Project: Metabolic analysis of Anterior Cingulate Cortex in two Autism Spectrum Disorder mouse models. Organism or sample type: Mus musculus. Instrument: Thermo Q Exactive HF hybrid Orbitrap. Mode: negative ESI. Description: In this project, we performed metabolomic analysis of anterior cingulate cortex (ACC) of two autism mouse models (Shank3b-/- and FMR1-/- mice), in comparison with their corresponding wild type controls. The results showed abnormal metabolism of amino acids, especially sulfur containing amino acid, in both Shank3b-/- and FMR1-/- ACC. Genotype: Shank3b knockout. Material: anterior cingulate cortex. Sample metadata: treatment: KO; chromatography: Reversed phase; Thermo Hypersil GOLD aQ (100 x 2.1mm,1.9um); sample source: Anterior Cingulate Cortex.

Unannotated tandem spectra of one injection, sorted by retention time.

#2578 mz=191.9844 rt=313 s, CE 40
59.0140, 999
107.9267, 54
150.9344, 22

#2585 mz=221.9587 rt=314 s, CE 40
59.0141, 999
59.2199, 93
61.4591, 97
77.9841, 97
93.7941, 103
153.4142, 119
177.9685, 524
179.4389, 94
183.6215, 94

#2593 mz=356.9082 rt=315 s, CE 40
135.9585, 999
183.1389, 894
311.2559, 858
341.0720, 777

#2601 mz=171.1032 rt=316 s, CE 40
127.1132, 114
171.1031, 999

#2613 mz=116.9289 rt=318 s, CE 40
99.9262, 343
100.9263, 25
116.9289, 999

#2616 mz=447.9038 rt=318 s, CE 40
62.7652, 999
72.1551, 790
91.5292, 982
113.3052, 907
114.1779, 839
129.9089, 860
155.2662, 923
197.7198, 879

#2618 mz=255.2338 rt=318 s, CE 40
128.8730, 5
255.2338, 999

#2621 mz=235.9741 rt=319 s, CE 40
59.0140, 999
191.9846, 72
208.9511, 32
235.9740, 46

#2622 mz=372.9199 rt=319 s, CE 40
59.0141, 999
81.8967, 120
236.9737, 183
238.0437, 126
238.9724, 136
249.1339, 121
302.8012, 141

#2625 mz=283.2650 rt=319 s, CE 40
283.1695, 10
283.2650, 999
283.3023, 11
283.3374, 9

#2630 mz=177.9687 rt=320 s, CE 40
59.0141, 999
90.9241, 24
150.9350, 21
151.9534, 21
177.9686, 25

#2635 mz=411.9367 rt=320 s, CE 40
57.0396, 117
59.0141, 999
99.9262, 164
234.9791, 130
235.9746, 631
302.2932, 281
306.8204, 143
341.1192, 140
388.6544, 166

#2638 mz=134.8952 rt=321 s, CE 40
99.9263, 51
107.0501, 20
134.8951, 999

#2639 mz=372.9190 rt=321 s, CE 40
50.9926, 142
59.0140, 999
60.9151, 146
65.9437, 134
165.9206, 130
236.9731, 221
300.0340, 163
350.0190, 194

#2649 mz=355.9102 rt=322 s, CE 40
59.0138, 999
83.0205, 701
135.9590, 734

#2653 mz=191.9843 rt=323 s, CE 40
59.0140, 999
99.9260, 20
107.9267, 52
150.9346, 25
191.9852, 22

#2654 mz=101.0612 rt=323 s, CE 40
52.9395, 38
101.0611, 999

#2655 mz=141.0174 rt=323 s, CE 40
55.0570, 89
59.0141, 999
80.9674, 96
119.1376, 98

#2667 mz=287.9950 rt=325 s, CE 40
51.4627, 65
59.0140, 999
68.1983, 66
132.4760, 69
182.3954, 78

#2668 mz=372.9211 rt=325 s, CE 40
59.0140, 999
77.9027, 195
138.1398, 197
193.9639, 203
236.9747, 251
239.0894, 194

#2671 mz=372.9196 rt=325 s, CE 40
51.8036, 141
54.0959, 154
57.1124, 161
59.0140, 999
66.7981, 159
88.1540, 159
90.2143, 168
162.5648, 146
252.8095, 169
280.3742, 171

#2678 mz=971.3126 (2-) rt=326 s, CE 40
139.2339, 167
141.8172, 165
191.6888, 182
417.2422, 180
971.3090, 999
1000.0365, 199
1549.9581, 201

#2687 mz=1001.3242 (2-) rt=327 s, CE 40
157.1833, 385
157.7139, 306
225.4077, 338
567.0783, 336
971.3062, 867
971.8132, 999

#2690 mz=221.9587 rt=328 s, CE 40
56.8218, 135
57.8614, 117
59.0140, 999
59.3286, 108
73.5823, 127
177.9685, 661
210.3708, 114

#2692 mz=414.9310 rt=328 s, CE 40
50.9543, 554
59.0142, 999
240.2911, 659
337.1718, 657
355.8636, 734

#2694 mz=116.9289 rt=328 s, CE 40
99.9262, 338
100.9263, 27
116.9289, 999

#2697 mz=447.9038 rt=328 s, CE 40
81.0198, 831
87.0024, 925
102.5708, 817
127.2329, 999
302.2920, 859

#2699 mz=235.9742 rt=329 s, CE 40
59.0140, 999
191.9845, 78
208.9510, 29
235.9742, 42

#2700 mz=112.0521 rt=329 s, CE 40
50.7436, 30
81.3347, 26
112.0520, 999

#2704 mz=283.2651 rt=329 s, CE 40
283.1778, 8
283.1898, 5
283.2651, 999
283.3385, 7

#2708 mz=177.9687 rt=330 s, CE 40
59.0140, 999
90.9239, 27
91.9217, 29
91.9315, 27
108.9245, 22
150.9347, 20
151.9530, 24

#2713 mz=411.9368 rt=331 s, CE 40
59.0141, 999
65.9019, 107
88.8899, 110
99.9259, 119
149.0621, 114
159.8920, 108
188.8709, 105
234.9768, 165
235.9739, 496
248.2845, 114
279.2720, 119
302.2970, 534

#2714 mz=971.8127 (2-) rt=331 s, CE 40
276.7227, 233
291.3000, 229
408.9651, 201
971.8035, 999
1093.8145, 213
1159.1514, 248
1234.2052, 219
1402.9701, 292

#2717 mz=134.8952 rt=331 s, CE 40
89.5435, 16
95.7736, 15
99.9261, 55
120.6482, 16
134.8951, 999

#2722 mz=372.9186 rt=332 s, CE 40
59.0141, 999
109.9534, 226
129.8945, 176
207.9989, 173
236.9737, 216

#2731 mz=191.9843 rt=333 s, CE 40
59.0140, 999
90.9240, 27
107.9265, 67

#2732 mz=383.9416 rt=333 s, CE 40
59.0140, 999
98.0531, 327
235.9752, 512
240.7324, 330

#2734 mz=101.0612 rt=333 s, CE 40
57.0348, 40
101.0611, 999

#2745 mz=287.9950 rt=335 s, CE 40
59.0141, 999
63.0064, 83
89.0846, 75
227.9726, 113

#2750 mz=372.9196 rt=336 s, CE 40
59.0141, 999
62.7859, 131
67.7479, 130
116.2623, 161
150.4928, 125
184.5234, 155
353.1089, 148
